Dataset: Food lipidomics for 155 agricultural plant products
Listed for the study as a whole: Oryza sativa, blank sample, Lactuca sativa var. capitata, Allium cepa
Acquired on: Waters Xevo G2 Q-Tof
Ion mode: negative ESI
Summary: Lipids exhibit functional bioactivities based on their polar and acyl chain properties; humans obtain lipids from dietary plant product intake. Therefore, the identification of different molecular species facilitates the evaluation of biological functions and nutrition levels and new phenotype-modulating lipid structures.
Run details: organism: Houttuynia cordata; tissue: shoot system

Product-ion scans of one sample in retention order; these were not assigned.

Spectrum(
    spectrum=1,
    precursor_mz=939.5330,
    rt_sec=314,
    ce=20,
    ms2={939.534: 100, 937.532: 48, 542.208: 29, 541.211: 27, 543.208: 15, 526.186: 13, 527.188: 11, 892.533: 10, 540.202: 9, 613.221: 8, 893.535: 8, 528.189: 7, 614.223: 5, 891.518: 4, 612.224: 4, 544.217: 4, 894.524: 3, 615.232: 2}
)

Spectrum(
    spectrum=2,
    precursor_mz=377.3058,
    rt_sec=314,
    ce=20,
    ms2={377.310: 100, 195.178: 29, 221.157: 28, 223.170: 23, 195.191: 10, 155.147: 9, 153.127: 7, 359.310: 7, 307.306: 6, 179.050: 6, 205.151: 5, 360.298: 5, 156.150: 5, 333.296: 5, 281.289: 5, 334.082: 5, 171.140: 4, 335.319: 4, 123.050: 3, 171.130: 3, 119.051: 3, 154.141: 3, 359.281: 3, 154.120: 2, 224.164: 2}
)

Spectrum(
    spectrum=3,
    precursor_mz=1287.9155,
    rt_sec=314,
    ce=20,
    ms2={1287.922: 100, 395.388: 16, 541.212: 8, 397.409: 5, 542.223: 3, 396.387: 2, 891.493: 2, 320.295: 2, 377.305: 2, 613.226: 1, 543.202: 1, 392.331: 1, 438.910: 1, 378.306: 1, 892.531: 1, 893.535: 1, 395.432: 1}
)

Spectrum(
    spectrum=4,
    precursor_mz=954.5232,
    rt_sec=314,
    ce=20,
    ms2={954.530: 100, 952.547: 21, 526.167: 12, 543.200: 10, 497.219: 7, 540.205: 7, 542.201: 6, 542.232: 5, 557.177: 4, 906.472: 4, 541.206: 3, 893.515: 3, 527.175: 3, 527.208: 2, 485.197: 2, 583.565: 2, 664.016: 2, 295.267: 2, 564.208: 2, 470.135: 2, 618.267: 2, 495.914: 2, 544.196: 2, 471.187: 1, 483.212: 1, 895.530: 1, 484.223: 1, 879.524: 1}
)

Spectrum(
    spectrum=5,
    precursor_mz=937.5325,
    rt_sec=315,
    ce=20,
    ms2={937.532: 100, 541.209: 33, 542.213: 15, 526.186: 13, 891.529: 8, 892.532: 7, 612.225: 6, 527.190: 6, 613.225: 6, 543.212: 6, 540.202: 6, 893.532: 4, 614.239: 4, 528.185: 3, 539.199: 2}
)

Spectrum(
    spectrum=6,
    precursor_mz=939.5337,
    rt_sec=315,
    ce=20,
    ms2={939.537: 100, 937.534: 49, 542.212: 27, 541.209: 26, 543.211: 13, 527.189: 10, 892.529: 10, 526.189: 10, 614.230: 8, 613.230: 7, 893.537: 7, 540.201: 7, 528.187: 6, 891.518: 5, 544.209: 4, 612.226: 3, 615.236: 3, 894.544: 3, 539.192: 2}
)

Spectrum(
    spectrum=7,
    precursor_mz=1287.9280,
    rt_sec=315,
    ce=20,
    ms2={1287.924: 100, 395.383: 9, 541.190: 9, 541.224: 4, 892.555: 4, 377.316: 3, 395.358: 3, 891.521: 3, 1270.836: 2, 542.215: 2, 396.407: 2, 397.430: 1, 770.936: 1, 397.405: 1, 391.319: 1, 396.384: 1, 596.216: 1, 613.236: 1, 832.250: 1, 239.169: 1, 1232.965: 1, 394.051: 1, 816.016: 1, 542.245: 1, 483.200: 1, 1240.076: 1, 378.412: 1, 409.322: 1}
)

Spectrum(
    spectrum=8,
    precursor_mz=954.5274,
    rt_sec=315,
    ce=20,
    ms2={954.531: 100, 952.573: 22, 615.248: 17, 543.222: 11, 544.218: 9, 542.200: 5, 484.198: 4, 928.633: 4, 243.870: 4, 540.214: 3, 486.212: 3, 556.207: 3, 897.556: 3, 907.509: 3, 480.157: 2, 597.217: 2, 527.201: 2, 557.173: 2, 898.555: 2, 155.008: 2, 894.510: 2, 568.614: 2, 613.229: 1, 526.181: 1, 616.228: 1, 893.507: 1}
)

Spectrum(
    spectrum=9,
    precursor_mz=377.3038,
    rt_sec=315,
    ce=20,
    ms2={195.174: 100, 223.175: 98, 281.285: 60, 177.165: 46, 221.157: 38, 223.138: 35, 224.177: 34, 171.138: 25, 225.182: 25, 359.288: 22, 155.146: 22, 123.050: 12, 147.082: 11, 222.164: 11, 349.328: 10, 106.044: 10, 153.122: 10, 156.140: 9, 148.060: 9, 206.156: 9, 282.280: 9, 178.080: 8, 360.289: 8, 127.111: 8, 331.294: 8, 301.336: 8}
)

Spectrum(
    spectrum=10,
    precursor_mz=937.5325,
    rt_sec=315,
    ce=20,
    ms2={937.533: 100, 541.209: 27, 542.211: 15, 526.185: 11, 891.533: 8, 612.224: 6, 892.531: 6, 540.204: 5, 527.190: 5, 543.208: 5, 613.228: 4, 893.535: 3, 614.232: 3, 528.186: 2, 537.211: 2, 539.203: 1, 538.211: 1, 582.220: 1}
)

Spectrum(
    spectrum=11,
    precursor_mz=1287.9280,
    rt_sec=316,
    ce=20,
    ms2={1287.921: 100, 395.387: 13, 542.205: 8, 396.390: 6, 391.323: 5, 377.297: 4, 961.000: 3, 541.229: 3, 891.560: 3, 378.300: 3, 612.226: 2, 460.314: 2, 764.448: 1, 613.215: 1, 375.327: 1, 992.597: 1, 393.326: 1, 495.167: 1, 1063.684: 1, 393.274: 1, 541.183: 1, 893.089: 1, 1267.490: 1, 513.865: 1, 483.212: 1, 1285.879: 1}
)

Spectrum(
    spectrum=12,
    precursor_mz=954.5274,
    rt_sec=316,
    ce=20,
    ms2={954.521: 100, 952.555: 21, 542.238: 10, 892.515: 9, 895.558: 7, 542.213: 7, 487.782: 6, 527.179: 6, 543.172: 6, 615.237: 6, 529.195: 5, 541.198: 5, 528.177: 5, 543.223: 5, 614.243: 5, 484.237: 4, 582.198: 4, 569.196: 4, 546.154: 4, 541.234: 3, 540.230: 3, 613.223: 3, 485.191: 3, 615.278: 2, 497.198: 2, 557.185: 2, 946.731: 2, 578.256: 2}
)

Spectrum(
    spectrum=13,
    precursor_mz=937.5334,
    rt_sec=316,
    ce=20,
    ms2={937.532: 100, 541.210: 28, 542.211: 14, 526.187: 13, 891.532: 7, 543.208: 6, 527.187: 6, 540.203: 6, 613.236: 6, 892.530: 6, 612.230: 6, 614.229: 3, 893.528: 3, 528.190: 2, 539.196: 2, 468.187: 1, 536.212: 1, 483.206: 1, 595.211: 1}
)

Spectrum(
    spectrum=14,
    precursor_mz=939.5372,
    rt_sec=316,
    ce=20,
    ms2={939.537: 100, 937.534: 49, 541.209: 29, 542.210: 28, 526.190: 11, 543.211: 11, 527.191: 10, 892.530: 10, 613.226: 10, 614.231: 8, 528.193: 7, 893.524: 7, 540.202: 6, 612.225: 5, 891.532: 5, 544.214: 4, 894.532: 3, 615.232: 3, 537.212: 3}
)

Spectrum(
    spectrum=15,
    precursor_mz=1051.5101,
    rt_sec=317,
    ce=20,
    ms2={158.974: 100, 1051.513: 54, 158.983: 39, 100.934: 24, 159.080: 16, 159.978: 11, 697.163: 10, 993.501: 9, 994.473: 8, 556.171: 7, 159.965: 5, 159.111: 4, 975.455: 4}
)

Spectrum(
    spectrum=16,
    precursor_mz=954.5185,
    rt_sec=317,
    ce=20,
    ms2={952.550: 100, 541.184: 69, 615.232: 36, 581.198: 30, 515.875: 21, 542.209: 20, 510.173: 19, 842.695: 16, 583.218: 14, 527.193: 13, 528.176: 13, 537.182: 13, 378.312: 13, 550.204: 11, 540.166: 10, 582.201: 10}
)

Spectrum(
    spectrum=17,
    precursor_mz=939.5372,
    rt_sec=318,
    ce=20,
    ms2={939.535: 100, 937.530: 59, 542.211: 30, 541.206: 29, 543.211: 20, 527.190: 17, 892.539: 12, 526.187: 11, 614.234: 8, 613.225: 8, 893.537: 7, 528.178: 6, 615.226: 6, 540.205: 6, 544.210: 6, 612.221: 4, 891.530: 3, 894.527: 3}
)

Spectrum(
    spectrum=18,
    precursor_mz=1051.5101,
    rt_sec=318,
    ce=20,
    ms2={158.971: 100, 159.150: 68, 100.933: 58, 158.985: 33, 159.975: 22, 1051.499: 20, 699.147: 13, 697.210: 9, 893.593: 7, 160.048: 7, 160.975: 7, 994.466: 7, 698.182: 6, 1049.487: 5, 943.429: 4, 159.073: 4}
)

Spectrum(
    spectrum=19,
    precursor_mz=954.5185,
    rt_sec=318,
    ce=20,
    ms2={952.551: 100, 530.203: 70, 543.202: 66, 528.186: 58, 816.482: 57, 494.309: 51, 864.641: 46, 529.191: 36, 556.204: 35, 321.899: 33, 577.322: 30, 892.542: 29, 527.192: 28, 542.204: 27, 537.220: 23, 545.231: 23, 940.456: 23, 894.575: 20}
)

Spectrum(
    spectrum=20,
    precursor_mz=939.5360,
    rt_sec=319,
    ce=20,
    ms2={939.536: 100, 937.530: 55, 542.208: 42, 541.211: 18, 543.212: 17, 527.192: 12, 526.190: 12, 613.229: 9, 892.513: 7, 893.519: 6, 510.186: 6, 540.201: 6, 891.525: 6, 528.183: 5, 612.226: 4, 542.372: 4, 595.217: 4, 614.252: 3, 544.207: 3, 615.239: 2, 894.524: 2}
)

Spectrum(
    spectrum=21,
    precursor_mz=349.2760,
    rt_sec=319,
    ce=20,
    ms2={349.275: 100, 167.141: 50, 195.176: 35, 195.139: 29, 127.117: 22, 160.047: 18, 221.161: 13, 196.174: 12, 155.141: 12, 181.157: 11, 253.254: 9, 170.835: 9, 221.145: 8, 155.149: 8, 223.172: 8, 143.101: 7, 193.135: 6, 195.195: 6, 153.131: 5, 168.157: 5, 224.175: 5, 143.111: 4, 128.127: 4, 119.048: 4, 331.277: 4, 194.126: 3, 197.177: 3, 128.117: 3}
)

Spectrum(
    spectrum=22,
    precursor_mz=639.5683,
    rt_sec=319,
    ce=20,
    ms2={639.574: 100, 486.330: 24, 597.488: 13, 499.391: 5, 513.341: 5, 624.449: 4, 487.348: 3, 221.151: 3, 249.153: 2, 211.025: 2, 275.173: 2, 263.172: 2, 569.507: 2, 470.395: 2, 514.341: 2, 556.460: 2, 527.471: 2, 190.026: 2, 512.440: 2, 277.146: 2, 597.314: 2, 302.188: 2, 363.329: 2, 364.347: 2, 514.689: 1, 205.013: 1, 515.341: 1, 607.268: 1}
)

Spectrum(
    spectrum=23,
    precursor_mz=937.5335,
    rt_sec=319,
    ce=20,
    ms2={937.534: 100, 541.209: 27, 526.182: 12, 542.207: 7, 527.183: 6, 891.528: 5, 540.211: 4, 892.523: 3, 614.233: 3, 893.533: 3, 613.252: 3, 526.323: 2, 600.252: 2, 612.216: 1, 543.211: 1, 528.190: 1}
)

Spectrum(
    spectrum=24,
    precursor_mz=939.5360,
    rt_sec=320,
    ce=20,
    ms2={939.531: 100, 937.529: 53, 541.208: 23, 613.216: 17, 543.211: 16, 527.189: 11, 893.541: 10, 528.184: 9, 612.234: 9, 542.206: 9, 615.237: 8, 540.205: 7, 544.213: 7, 285.115: 7, 526.170: 7, 892.548: 6, 676.224: 5, 937.701: 5, 903.692: 4, 891.547: 3, 892.501: 3, 526.216: 3, 542.245: 3, 614.247: 3, 770.613: 3, 877.806: 3, 582.215: 3, 467.170: 2}
)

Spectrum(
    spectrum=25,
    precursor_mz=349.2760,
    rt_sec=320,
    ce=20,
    ms2={349.277: 100, 195.177: 61, 167.136: 54, 155.146: 36, 127.109: 28, 223.171: 15, 176.121: 10, 151.111: 9, 195.143: 8, 168.145: 8, 199.084: 7, 224.177: 6, 225.216: 6, 181.160: 6, 253.244: 5, 179.034: 5, 153.128: 5, 179.142: 4, 196.148: 4, 196.176: 3, 221.154: 3, 169.127: 3, 194.124: 3, 223.212: 3, 254.250: 3, 177.158: 3, 196.131: 3}
)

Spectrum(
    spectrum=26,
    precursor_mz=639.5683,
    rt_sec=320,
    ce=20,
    ms2={639.569: 100, 486.334: 49, 611.463: 13, 487.354: 8, 570.467: 8, 443.361: 6, 514.313: 5, 598.456: 5, 277.156: 5, 469.333: 4, 596.949: 4, 569.509: 4, 636.429: 4, 532.202: 3, 274.169: 3, 613.479: 3, 282.281: 3, 499.365: 3, 281.274: 3, 583.566: 3, 597.498: 3, 251.153: 2}
)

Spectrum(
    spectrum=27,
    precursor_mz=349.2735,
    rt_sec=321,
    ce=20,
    ms2={349.271: 100, 195.175: 48, 167.146: 26, 223.172: 17, 195.141: 16, 140.112: 13, 171.147: 10, 149.123: 10, 193.116: 9, 127.116: 9, 221.160: 9, 126.096: 8, 122.038: 8, 153.129: 6, 125.092: 5, 155.143: 4, 332.265: 4, 294.297: 3, 154.151: 3, 169.122: 3, 177.163: 3, 177.128: 2, 200.928: 2, 195.117: 2, 110.034: 2, 225.166: 2}
)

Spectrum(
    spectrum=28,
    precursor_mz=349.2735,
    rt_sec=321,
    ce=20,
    ms2={349.272: 100, 195.173: 77, 223.167: 55, 127.114: 36, 196.016: 25, 195.135: 24, 155.147: 20, 167.137: 19, 196.175: 16, 153.128: 15, 221.150: 12, 192.144: 11, 309.004: 11, 171.139: 11, 149.060: 9, 155.135: 9, 196.157: 9, 197.184: 9, 169.121: 6, 303.205: 6, 179.152: 5, 126.099: 5, 143.089: 5, 178.883: 5, 224.165: 5, 177.181: 5, 119.051: 4, 253.243: 4}
)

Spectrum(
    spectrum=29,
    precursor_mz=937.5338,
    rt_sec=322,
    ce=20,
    ms2={937.533: 100, 542.224: 16, 527.190: 15, 541.205: 15, 543.197: 14, 526.169: 6, 510.166: 5, 583.493: 4, 555.219: 4, 378.307: 4, 816.490: 3, 895.549: 3, 891.619: 2, 513.806: 2, 537.216: 2, 540.210: 2, 718.520: 2, 921.298: 2, 126.915: 2, 891.536: 2, 892.552: 2}
)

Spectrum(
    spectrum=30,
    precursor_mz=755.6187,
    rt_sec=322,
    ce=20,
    ms2={377.306: 100, 378.303: 42, 377.446: 13}
)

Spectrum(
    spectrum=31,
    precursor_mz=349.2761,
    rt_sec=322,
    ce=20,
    ms2={195.178: 100, 167.146: 90, 349.273: 82, 153.132: 54, 223.172: 46, 153.194: 31, 195.141: 28, 151.105: 19, 119.050: 17, 144.106: 14, 169.165: 11, 205.153: 11, 135.035: 8, 195.112: 8, 169.984: 8, 332.262: 7, 335.306: 7, 171.132: 7, 196.178: 7}
)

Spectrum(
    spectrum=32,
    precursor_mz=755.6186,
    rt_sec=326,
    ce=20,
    ms2={377.306: 100, 378.310: 30, 405.320: 6}
)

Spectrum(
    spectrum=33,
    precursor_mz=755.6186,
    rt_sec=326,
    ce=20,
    ms2={377.307: 100, 378.312: 31, 377.334: 16, 405.305: 5, 557.452: 4}
)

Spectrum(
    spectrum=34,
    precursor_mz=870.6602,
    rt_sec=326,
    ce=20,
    ms2={783.599: 100, 367.352: 95, 279.235: 81, 503.354: 78, 784.580: 51, 152.997: 46, 368.355: 42, 824.664: 34, 504.345: 26, 522.366: 26, 825.676: 25, 824.698: 21, 644.596: 20, 826.689: 17, 782.599: 15, 415.215: 13, 113.017: 12, 785.578: 12, 664.636: 11, 785.617: 11, 521.356: 10, 504.375: 10, 784.736: 10, 197.158: 9, 280.238: 9, 505.260: 8, 595.083: 8, 645.593: 7}
)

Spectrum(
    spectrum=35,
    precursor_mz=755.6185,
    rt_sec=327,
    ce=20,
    ms2={377.304: 100, 378.309: 21, 557.452: 7, 413.297: 5, 195.177: 4, 221.157: 4, 223.176: 4}
)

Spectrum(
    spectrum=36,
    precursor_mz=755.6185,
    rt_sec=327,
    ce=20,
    ms2={377.310: 100, 378.320: 50, 363.306: 6, 391.305: 6, 557.470: 5}
)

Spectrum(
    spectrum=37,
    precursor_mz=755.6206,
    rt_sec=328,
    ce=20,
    ms2={377.304: 100, 378.305: 17, 388.295: 6}
)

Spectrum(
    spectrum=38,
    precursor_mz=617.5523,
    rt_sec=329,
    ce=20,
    ms2={225.175: 100, 197.149: 74, 225.193: 26, 198.153: 16, 197.169: 12, 253.210: 6, 226.198: 5, 391.346: 5, 225.252: 4}
)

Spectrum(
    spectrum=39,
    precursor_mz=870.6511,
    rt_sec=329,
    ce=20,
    ms2={367.358: 100, 521.345: 65, 279.233: 63, 783.575: 42, 368.358: 33, 503.336: 23, 522.358: 23, 369.366: 19, 161.046: 16, 784.560: 15, 868.609: 13, 824.659: 10, 153.002: 10, 494.201: 10, 415.237: 9, 503.372: 8, 280.245: 7, 645.611: 6, 280.229: 6, 785.624: 6, 101.020: 5, 644.585: 5, 781.586: 5, 826.651: 5, 504.355: 4}
)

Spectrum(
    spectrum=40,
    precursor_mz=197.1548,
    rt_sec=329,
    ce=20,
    ms2={155.140: 100, 179.135: 97}
)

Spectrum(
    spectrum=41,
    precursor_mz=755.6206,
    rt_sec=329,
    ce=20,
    ms2={377.311: 100, 378.308: 31, 376.333: 7, 739.615: 4}
)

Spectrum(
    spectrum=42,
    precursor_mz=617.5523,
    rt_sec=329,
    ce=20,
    ms2={197.156: 100, 198.162: 30, 225.186: 27, 197.143: 26, 225.175: 13, 253.208: 6, 226.211: 5, 419.373: 5, 254.218: 4, 205.897: 4}
)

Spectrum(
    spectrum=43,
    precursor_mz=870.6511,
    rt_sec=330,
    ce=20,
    ms2={367.345: 100, 783.589: 67, 503.323: 60, 784.598: 38, 503.376: 18, 279.242: 15, 783.389: 15, 782.613: 14, 521.395: 14, 504.350: 13, 280.232: 12, 377.297: 11, 153.004: 9, 644.569: 9, 368.362: 9, 415.226: 8, 265.273: 7, 825.690: 6, 522.391: 6, 406.328: 6, 787.572: 6, 783.712: 5, 504.336: 5, 544.059: 5, 417.038: 5, 277.205: 5}
)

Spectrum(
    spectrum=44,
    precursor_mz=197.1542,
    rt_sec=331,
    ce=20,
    ms2={155.130: 100, 141.132: 29, 151.112: 20, 178.940: 20, 155.149: 18, 153.130: 18, 160.842: 13}
)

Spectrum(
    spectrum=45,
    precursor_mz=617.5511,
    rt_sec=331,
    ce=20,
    ms2={197.157: 100, 198.159: 50, 253.216: 10, 225.143: 5}
)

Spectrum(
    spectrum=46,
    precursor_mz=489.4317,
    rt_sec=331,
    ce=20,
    ms2={445.444: 100, 446.446: 35, 489.433: 34, 447.426: 31, 448.432: 7}
)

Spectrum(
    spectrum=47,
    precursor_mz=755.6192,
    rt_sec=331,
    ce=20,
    ms2={377.300: 100, 378.295: 51, 539.439: 15, 585.453: 14, 195.181: 7, 407.309: 5, 211.164: 5, 281.246: 4, 540.443: 4, 405.341: 4}
)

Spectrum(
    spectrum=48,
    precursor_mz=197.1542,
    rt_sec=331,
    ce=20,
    ms2={197.157: 100, 153.130: 72, 179.148: 34, 179.132: 15, 129.936: 14}
)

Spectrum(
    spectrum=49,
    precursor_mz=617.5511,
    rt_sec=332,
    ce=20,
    ms2={197.152: 100, 225.186: 14, 198.146: 10, 198.159: 7, 226.189: 7}
)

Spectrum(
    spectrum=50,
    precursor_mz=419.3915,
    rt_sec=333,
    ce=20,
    ms2={419.389: 100, 253.191: 13, 266.234: 5, 203.152: 5, 266.265: 4, 365.397: 4, 279.253: 4, 151.117: 4, 155.145: 2, 265.257: 2, 279.276: 2}
)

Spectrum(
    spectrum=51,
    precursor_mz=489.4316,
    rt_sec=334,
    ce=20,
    ms2={445.444: 100, 446.451: 52, 447.423: 40, 489.437: 37, 448.428: 6, 446.406: 5}
)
